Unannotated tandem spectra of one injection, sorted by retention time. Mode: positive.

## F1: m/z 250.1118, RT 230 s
250.109   999
182.049   886
134.046   274
183.020   256
107.082   187
233.130   148
198.035   126
233.069   126
231.142   122
203.050   117
238.112   117
145.066   109
231.118   104
160.990   100
105.033   96
163.025   96
181.088   96
191.144   96
207.121   96
150.054   91
133.059   87
136.011   87

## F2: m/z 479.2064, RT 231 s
479.207   999
345.215   180
477.263   153
477.303   113
382.342   79
284.195   68
328.205   68
87.042   67
97.102   67
170.058   67
304.346   65
285.201   64
327.196   61
323.149   60
477.679   60
459.275   57
329.254   56
460.235   53
346.968   50
477.222   50
294.172   47
298.081   47

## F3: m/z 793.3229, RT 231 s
337.107   999
338.107   191
81.032   105
367.225   94
471.295   80
478.255   71
554.943   71
336.219   68
316.129   65
394.262   65
149.062   63
335.139   63
408.204   63
189.844   60
457.221   60
337.187   58
382.172   58
397.213   57
88.899   55
311.187   55
558.095   55
679.235   55

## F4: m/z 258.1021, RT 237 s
258.102   999
215.023   606
197.012   406
197.084   328
206.090   274
105.033   268
179.003   229
163.075   222
164.077   182
240.131   105
209.069   90
106.037   72
117.092   60
233.032   57
160.989   56
216.023   55
139.071   34
112.991   33
145.112   31
118.096   30
91.056   25
149.013   24

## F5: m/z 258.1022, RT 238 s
258.101   999
215.024   551
197.014   348
105.034   298
164.079   289
163.076   230
179.002   127
206.088   126
197.085   124
166.057   83
216.026   76
209.071   75
160.991   74
106.038   71
240.127   62
255.059   59
191.061   56
198.017   51
117.096   43
233.031   43
118.095   34
127.116   34

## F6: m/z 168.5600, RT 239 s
105.034   999
166.057   540
157.054   457
151.029   109
148.988   102
157.206   83
139.045   73
165.041   70
153.040   64
89.061   62
95.050   53
133.016   51
144.003   49
144.981   49
149.012   49
104.871   47
146.973   47
107.039   45
128.144   43
150.062   43
166.011   43
131.005   41

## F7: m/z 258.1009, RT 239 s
258.103   999
164.077   634
215.023   576
163.075   461
197.015   381
197.081   224
105.035   213
206.087   213
179.000   155
117.092   104
160.998   104
198.014   93
239.130   84
240.135   82
233.040   80
165.070   77
104.994   75
241.126   75
185.123   66
215.087   66
201.043   62
249.085   60

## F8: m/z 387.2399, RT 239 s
387.238   999
385.196   250
189.120   171
85.030   162
369.255   147
126.089   134
147.121   134
83.052   128
97.100   125
115.061   119
125.090   113
255.213   113
385.235   113
91.053   110
171.107   107
323.132   107
221.160   104
359.071   104
371.152   101
90.067   98
96.078   98
107.084   98

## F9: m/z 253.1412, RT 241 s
253.139   999
163.076   480
99.082   162
247.042   96
234.091   91
142.938   88
145.099   80
116.079   77
156.108   77
216.027   77
229.032   66
241.036   66
117.004   63
136.049   63
151.110   60
180.088   60
81.070   58
93.067   55
169.051   52
199.083   52
215.019   47
211.076   44

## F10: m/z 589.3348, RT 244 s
337.104   999
589.337   315
275.085   284
338.110   254
120.082   132
261.108   131
571.320   128
353.228   125
561.346   116
467.146   96
131.088   91
365.131   85
205.092   84
548.249   81
572.332   79
171.112   71
353.091   71
543.329   71
264.128   70
441.392   65
123.085   64
311.168   64

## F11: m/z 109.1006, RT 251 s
109.100   999
81.069   97
105.013   85
87.006   82
99.943   47

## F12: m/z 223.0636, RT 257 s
209.012   999
208.033   840
199.206   492
163.030   478
165.186   463
192.057   449
220.125   449
188.019   420
206.116   420
141.070   405
177.066   405
105.030   391
141.960   362
209.115   362
192.890   347
197.013   347
210.013   347
164.988   333
211.108   333
207.134   319
196.979   290
201.992   275

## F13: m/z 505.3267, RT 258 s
503.296   999
503.338   514
215.022   475
285.100   427
201.089   407
199.143   378
413.271   378
317.161   369
472.267   369
139.075   349
240.053   349
478.782   349
493.198   349
207.150   339
216.179   330
233.072   320
258.129   320
470.957   320
164.077   310
228.036   310
372.173   310
381.812   310

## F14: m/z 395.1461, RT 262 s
395.144   999
393.226   202
377.272   181
123.040   151
375.269   125
211.121   120
135.081   112
315.163   109
83.085   98
207.134   98
125.060   93
343.189   93
377.421   93
161.091   90
205.026   90
264.939   88
137.131   85
154.940   85
289.151   85
324.105   85
240.243   82
260.963   77

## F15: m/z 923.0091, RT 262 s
923.014   999
789.988   526
677.977   355
247.933   160
321.930   146
565.962   138
790.993   105
250.911   93
341.937   91
453.951   85
433.943   73
545.957   69
319.933   67
245.936   60
299.926   57
678.973   53
248.917   49
566.959   46
451.954   45
256.966   44
229.922   44
431.950   43

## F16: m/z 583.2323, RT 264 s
583.235   999
523.225   242
581.360   199
581.293   177
267.163   158
463.195   147
504.584   139
265.094   122
580.366   122
347.180   114
261.156   112
377.737   109
269.007   93
297.110   93
309.048   93
181.127   87
204.061   87
189.165   84
337.116   84
399.190   84
562.187   84
137.089   82

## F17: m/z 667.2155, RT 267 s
353.099   999
337.105   434
354.101   145
338.106   98
337.202   18
339.115   18
355.101   13
665.333   13
197.138   12
363.165   12
215.023   11
379.135   11
640.401   11
353.235   11
211.107   11
369.244   10

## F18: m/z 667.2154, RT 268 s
353.101   999
337.105   435
354.103   226
338.107   104
355.106   32
151.075   31
337.032   23
336.989   21
343.766   17
180.005   16
339.116   16
351.210   14
430.231   13
452.246   13
483.188   13
420.244   13
455.196   13
509.905   13
178.085   12
664.359   12
233.090   12
467.054   12

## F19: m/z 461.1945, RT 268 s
461.195   999
149.060   83
105.044   64
441.227   64
123.088   60
233.081   57
149.026   52
268.060   51
331.214   49
291.193   47
162.938   44
424.185   42
424.230   42
426.300   42
103.038   40
253.177   40
391.089   40
271.210   38
285.085   38
219.105   36
321.109   36
259.017   35

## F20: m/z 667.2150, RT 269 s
353.103   999
337.100   908
354.104   350
233.077   342
353.067   216
351.208   157
650.348   127
439.222   124
287.162   115
665.413   101
563.194   94
355.109   91
665.357   91
472.166   89
498.178   84
275.148   80
228.119   77
475.115   77
549.263   77
664.345   77
338.118   75
664.398   75

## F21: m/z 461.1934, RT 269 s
461.195   999
459.265   103
459.322   85
341.101   72
389.212   70
105.073   68
340.156   66
125.098   65
300.915   65
384.170   65
301.214   63
133.058   61
178.086   61
187.115   61
105.033   57
253.197   57
412.230   57
418.123   55
163.113   53
226.120   53
271.155   53
322.173   53

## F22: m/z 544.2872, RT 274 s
337.104   999
286.070   724
507.500   688
175.132   465
498.488   414
544.283   404
117.090   392
452.241   250
233.175   195
542.385   142
210.223   137
541.393   137
337.224   135
176.140   128
246.918   128
499.499   116
287.063   111
243.027   108
474.713   106
291.206   104
460.497   101
508.488   101

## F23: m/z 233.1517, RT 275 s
233.149   999
105.031   423
210.185   277
192.022   215
228.861   203
122.062   164
211.937   164
209.001   158
188.189   147
220.053   147
135.042   136
197.015   124
95.049   119
126.018   119
136.927   107
203.074   107
209.985   102
215.021   102
137.020   96
212.235   96
213.081   96

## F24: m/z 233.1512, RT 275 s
85.068   999
193.102   970
220.056   970
190.093   911
185.961   881
137.097   853
201.010   853
221.114   853
168.949   823
114.075   793
163.025   793
210.033   793
153.072   735
207.053   705
209.034   676
143.039   646
174.061   646
187.075   646
225.106   646
195.936   558
225.067   558
176.069   529

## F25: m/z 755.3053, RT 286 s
755.316   999
695.293   274
365.140   239
711.960   220
635.277   200
713.952   198
195.118   192
131.087   145
696.321   135
752.396   123
695.243   121
244.089   115
718.176   112
636.286   110
623.146   102
752.472   102
416.721   99
161.094   96
302.189   96
539.162   96
696.146   93
700.094   93

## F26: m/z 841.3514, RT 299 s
841.345   999
781.330   191
279.178   168
411.254   155
721.303   129
601.260   112
782.333   98
339.198   93
121.072   81
661.283   81
481.220   78
662.286   73
117.067   69
469.055   69
528.727   67
455.308   64
306.865   61
309.086   60
495.165   60
391.284   57
741.456   57
201.128   55

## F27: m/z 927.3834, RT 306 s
923.013   999
927.388   342
924.015   312
247.935   125
790.999   76
925.017   76
678.984   68
321.928   55
565.962   54
867.365   50
922.010   47
229.922   37
791.981   37
922.911   35
679.984   33
250.912   32
677.975   30
807.352   28
210.912   27
868.342   27
923.842   26
232.926   25

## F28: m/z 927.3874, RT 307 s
923.015   999
924.019   409
927.383   350
791.001   110
925.024   89
678.977   76
247.936   75
867.372   67
365.218   56
565.965   54
922.005   53
321.927   49
566.968   44
808.357   36
451.942   32
546.957   32
747.305   32
789.978   32
687.300   31
635.677   31
728.779   31
791.977   30

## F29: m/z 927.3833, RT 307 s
923.012   999
924.011   332
927.383   320
790.993   102
789.990   83
678.974   79
247.928   75
867.365   73
321.924   50
319.935   49
925.000   46
565.959   38
921.996   37
791.988   33
246.919   32
545.968   32
248.921   31
105.068   29
305.192   29
807.335   29
453.950   29
454.959   28

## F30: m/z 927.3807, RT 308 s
923.012   999
924.021   356
927.385   234
867.375   85
790.994   71
565.966   42
678.977   38
925.015   38
247.935   35
256.968   34
83.047   28
921.997   28
250.916   27
868.369   25
566.961   24
807.339   24
433.937   24
613.298   23
789.988   23
317.935   23
341.932   23
679.973   21

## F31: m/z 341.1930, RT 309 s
341.191   999
163.077   817
339.111   284
105.030   73
302.267   71
174.079   58
281.165   58
97.064   53
269.137   53
321.235   51
241.964   49
279.230   49
107.050   48
339.355   48
272.096   46
203.071   44
295.176   44
308.299   44
339.271   44
317.876   43
331.191   43
83.010   41

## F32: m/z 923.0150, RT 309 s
923.013   999
789.990   518
677.976   417
565.960   215
247.933   123
453.949   111
321.927   105
790.999   78
341.934   67
433.943   65
678.977   64
245.937   54
657.965   53
454.934   51
545.955   51
319.933   50
248.917   40
339.939   40
229.921   40
299.928   39
250.912   36
246.921   34

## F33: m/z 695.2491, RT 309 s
381.133   999
382.138   309
337.103   299
693.392   72
233.120   70
693.308   67
243.090   62
470.336   59
280.155   57
113.098   55
330.239   55
337.203   55
508.113   54
619.185   54
126.091   52
123.119   49
166.090   49
251.142   49
146.070   47
149.097   47
515.299   47
217.074   46

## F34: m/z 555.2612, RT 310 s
555.262   999
511.231   120
337.107   107
496.256   73
519.330   50
394.214   45
512.244   45
338.103   44
525.317   42
227.118   40
440.217   40
453.224   40
451.210   39
438.200   38
481.233   38
285.033   37
196.087   36
452.222   36
431.954   35
552.368   35
527.490   34
394.705   33

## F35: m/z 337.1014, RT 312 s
337.105   999
335.220   100
291.235   10
320.247   7
231.171   6

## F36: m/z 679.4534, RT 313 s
365.137   999
679.462   794
337.106   489
366.143   218
338.109   72
335.224   63
597.971   50
241.119   47
304.787   43
383.173   43
514.279   42
472.267   41
302.129   40
313.660   40
363.119   38
147.950   37
677.314   37
152.117   35
277.143   35
630.978   35
304.036   34
349.142   34

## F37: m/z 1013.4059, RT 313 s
953.399   999
130.073   981
237.130   905
833.363   905
365.195   735
307.224   698
247.150   679
1011.500   679
424.840   641
183.080   566
719.577   566
149.063   528
185.096   528
359.113   528
193.121   509
650.749   509
835.283   509
157.101   490
189.089   490
364.161   490
635.287   490
946.454   490

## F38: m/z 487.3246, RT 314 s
487.328   999
453.263   122
161.125   116
442.680   111
137.056   105
228.090   99
167.092   94
172.131   94
318.876   91
334.098   91
339.248   91
460.110   91
177.163   88
232.130   88
145.099   85
279.195   85
441.299   85
449.306   85
142.950   79
271.035   79
363.205   79
257.081   77

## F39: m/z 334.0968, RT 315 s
149.060   999
334.097   275
150.063   135
105.033   112
215.023   54
197.012   39
179.002   18
285.065   13
106.037   13
151.067   13

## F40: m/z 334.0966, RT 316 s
149.060   999
334.097   178
150.063   131
105.033   107
215.022   41
197.012   25
106.037   12
179.002   12
151.064   10

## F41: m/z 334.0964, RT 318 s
149.059   999
334.097   394
150.063   149
105.034   106
215.024   37
197.012   25
285.063   16
151.065   13
179.003   10

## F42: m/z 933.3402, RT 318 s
619.226   999
620.228   365
469.048   292
637.236   143
621.224   107
371.080   66
389.094   64
470.052   59
638.238   46
345.065   45
451.035   45
267.052   42
149.060   38
933.341   34
471.045   33
160.992   32
327.054   28
622.224   28
285.065   25
197.015   24
639.240   24
179.001   23

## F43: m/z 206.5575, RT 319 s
105.032   999
197.011   437
195.047   360
179.001   304
106.036   282
165.111   155
95.049   110
160.990   99
204.054   90
201.765   77
168.996   71
107.048   65
198.017   58
88.048   56
124.089   52
164.958   45
165.081   41
186.985   39
195.117   37

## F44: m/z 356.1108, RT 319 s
149.060   999
356.108   318
105.034   115
215.024   85
215.184   45
133.105   40
95.085   38
285.061   35
267.056   35
193.094   29
293.063   29
201.177   28
163.029   26
209.151   26
265.178   26
354.339   26
197.015   26
217.017   26
311.084   26
346.185   26
354.241   26
106.037   25

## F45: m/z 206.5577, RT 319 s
105.033   999
197.013   274
195.052   235
204.052   153
106.037   134
179.001   114
165.110   48
198.018   30
77.042   29
196.121   27
196.043   25
105.008   24
81.020   24
83.051   22
150.981   20
161.994   17
160.987   16
162.065   15
106.108   14
178.110   14
194.973   14
177.002   13

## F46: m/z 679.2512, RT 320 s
365.137   999
337.104   489
366.139   267
338.107   97
367.148   48
149.059   45
677.452   35
362.270   29
223.170   25
361.239   23
264.243   21
334.105   21
363.131   20
293.215   20
363.245   18
520.302   18
597.893   18
339.113   17
677.359   17
365.661   16
523.265   16
363.203   16

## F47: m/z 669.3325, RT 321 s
373.227   999
669.333   793
355.218   492
353.078   473
337.208   300
391.234   272
374.230   231
337.109   147
354.081   142
338.114   131
149.057   110
355.078   82
359.171   68
352.255   64
357.267   61
377.213   55
356.088   54
261.098   53
338.203   53
356.204   53
394.123   53
337.077   50

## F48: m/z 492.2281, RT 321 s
334.097   999
149.059   138
335.102   105
215.023   93
105.033   90
475.112   72
197.013   64
179.001   56
371.081   44
336.097   36
285.068   32
389.087   23
476.113   22
150.064   18
267.062   16
184.067   15
477.102   14
453.338   13
160.989   12
273.081   11

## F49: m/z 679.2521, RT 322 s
365.136   999
337.106   554
366.140   218
338.112   84
367.138   44
677.446   41
363.127   35
365.060   23
339.108   21
337.275   21
339.159   17
340.119   17
245.232   17
263.241   17
355.281   15
364.265   15
282.109   14
511.785   14
523.703   14
133.101   13
347.033   13
385.238   13

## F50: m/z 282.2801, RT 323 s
197.011   999
111.119   781
272.127   765
179.864   609
240.093   578
193.188   546
121.091   484
218.100   484
105.033   468
139.072   468
178.999   437
149.141   390
265.040   390
209.128   375
245.195   375
124.120   359
140.072   344
252.265   344
107.085   328
168.993   312
180.144   312
251.223   312

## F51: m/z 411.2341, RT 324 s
411.234   999
149.057   555
409.341   291
150.064   160
217.130   120
149.129   108
368.305   103
217.069   99
367.292   96
210.037   94
395.294   89
403.202   80
139.081   78
163.109   78
301.209   78
346.214   78
387.164   75
373.195   73
384.708   73
95.088   71
376.259   71
263.083   68

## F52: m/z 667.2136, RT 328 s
337.105   999
338.107   266
373.225   194
339.248   137
353.102   119
355.212   100
337.237   55
391.237   51
233.078   48
354.102   41
351.214   29
664.369   28
665.359   27
665.462   25
340.253   23
234.084   23
338.051   21
356.216   20
337.034   19
233.289   19
374.216   19
200.107   18

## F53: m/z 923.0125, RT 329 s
923.011   999
789.990   499
677.977   415
565.961   181
247.933   173
321.930   156
453.947   93
790.991   90
250.912   83
433.942   82
319.936   61
678.975   57
245.939   55
339.940   52
341.937   47
229.921   46
545.953   45
246.921   43
563.965   43
675.981   41
431.948   40
259.934   38

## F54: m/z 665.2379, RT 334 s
351.121   999
337.104   559
352.123   206
338.111   89
353.133   61
337.063   35
663.334   28
663.410   27
354.125   21
339.039   18
337.264   17
164.081   16
268.172   16
159.141   16
312.693   15
352.018   15
233.068   15
129.056   14
135.108   14
362.048   14
385.714   14
462.208   13

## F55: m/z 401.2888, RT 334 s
401.288   999
399.318   27
187.925   18
383.305   18
373.658   16
384.305   15
149.062   14
345.098   14
105.035   13
345.153   13
249.120   12
388.267   12
108.044   12
375.254   12
210.148   11
227.184   11
239.170   11
259.160   11
307.235   11
137.062   11
177.165   11
209.150   11

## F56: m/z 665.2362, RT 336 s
337.105   999
351.121   980
352.124   217
338.106   151
353.125   41
337.047   35
339.109   26
663.405   19
337.278   15
352.083   11
335.225   11
663.460   10
547.340   10

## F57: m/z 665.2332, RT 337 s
351.120   999
337.105   897
352.125   215
338.106   198
351.061   36
663.376   30
353.133   23
339.111   23
663.447   20
547.352   20
637.407   18
229.099   17
208.146   16
149.061   15
335.136   15
221.105   14
663.298   14
485.258   13
252.167   13
274.997   13
212.133   13
243.160   13

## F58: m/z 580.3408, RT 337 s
577.390   999
580.349   317
578.401   241
179.046   182
308.097   130
265.143   92
89.058   87
337.099   83
144.078   82
578.275   78
146.060   71
577.307   71
283.062   68
241.162   66
332.201   64
478.243   64
81.071   62
267.153   62
184.106   61
578.629   57
353.252   55
477.718   55

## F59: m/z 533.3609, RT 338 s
533.367   999
149.061   397
531.368   168
307.125   97
150.062   75
531.318   63
380.126   56
119.087   53
219.116   48
530.412   47
101.062   46
385.353   43
363.179   42
331.189   41
185.025   38
205.118   38
249.190   38
356.349   38
415.359   38
460.782   37
472.750   37
194.082   35

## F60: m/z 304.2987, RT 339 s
304.298   999
91.056   203
266.136   119
95.086   94
249.725   90
212.231   87
285.179   87
226.107   85
137.060   70
276.308   70
212.179   68
107.069   60
123.119   60
220.166   60
149.060   58
159.047   53
227.199   53
282.026   53
297.135   53
179.079   51
213.243   51
245.115   51

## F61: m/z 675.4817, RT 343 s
349.234   999
365.136   287
337.100   215
350.238   211
351.218   47
331.275   39
366.136   38
149.059   36
338.102   34
331.147   33
163.071   30
351.119   30
346.184   29
232.098   25
293.160   25
197.008   24
345.178   24
313.283   24
150.074   22
209.162   22
365.220   22
621.436   21

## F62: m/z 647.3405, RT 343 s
337.106   999
317.064   515
207.004   168
281.039   114
331.147   111
338.109   88
127.041   73
629.333   71
173.020   61
318.070   47
225.014   30
322.273   28
647.336   28
149.058   27
109.029   26
243.027   26
98.986   21
645.407   21
353.190   19
201.069   19
245.044   17
171.003   17

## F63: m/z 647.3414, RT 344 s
337.105   999
317.062   518
207.006   166
338.108   144
629.337   87
331.152   83
173.021   76
281.042   55
127.039   46
318.065   43
98.981   42
155.008   40
645.390   34
282.034   32
171.012   31
313.282   31
332.155   28
242.984   25
645.422   25
318.037   24
243.028   23
109.028   23

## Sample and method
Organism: Homo sapiens
MS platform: maXis
Preparation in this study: Fecal extraction by standard SOP; Dionex UHPLC with Kinetex C18 column (50x2.1 mm), water/acetonitrile with 0.1% formic acid gradient, 13 min; Bruker maXis Impact HD qTOF, m/z 80-2000, data-dependent MS/MS.
Study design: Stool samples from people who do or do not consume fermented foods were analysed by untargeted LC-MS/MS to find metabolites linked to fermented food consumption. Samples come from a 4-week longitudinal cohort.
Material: feces
Study: Danone fermentation study
